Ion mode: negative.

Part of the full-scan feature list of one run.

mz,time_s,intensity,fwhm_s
172.866,579,8.1e0,4
112.983,579,7.1e0,7
125.928,580,1.9e1,9
151.875,580,7.1e0,3
151.924,581,6.1e0,6
126.877,582,5.1e0,4
506.779,582,2.0e0,3
142.875,582,6.4e0,3
197.866,582,6.1e0,3
401.823,582,5.1e0,4
127.875,584,1.6e1,4
187.858,584,1.0e1,5
368.980,584,1.9e1,3
162.839,584,1.4e1,9
135.901,584,1.0e1,8
118.996,584,6.1e0,5
195.811,585,1.4e1,5
1117.317,585,2.0e0,6
137.010,585,3.6e1,24
145.927,585,1.1e1,3
160.842,586,2.1e1,7
112.983,586,6.3e0,3
183.014,586,1.4e1,4
188.860,586,6.1e0,3
125.931,587,1.9e1,3
178.982,587,1.0e1,4
134.893,588,2.0e1,9
217.865,588,1.2e1,5
138.867,588,3.0e0,4
141.869,588,7.1e0,4
368.985,589,1.9e1,4
103.917,589,1.1e1,4
134.988,589,9.1e0,7
532.286,589,1.7e1,6
162.981,589,1.6e1,3
123.902,589,7.1e0,10
168.832,590,6.0e0,5
249.186,590,3.2e1,6
378.770,590,6.1e0,3
143.869,591,1.0e1,4
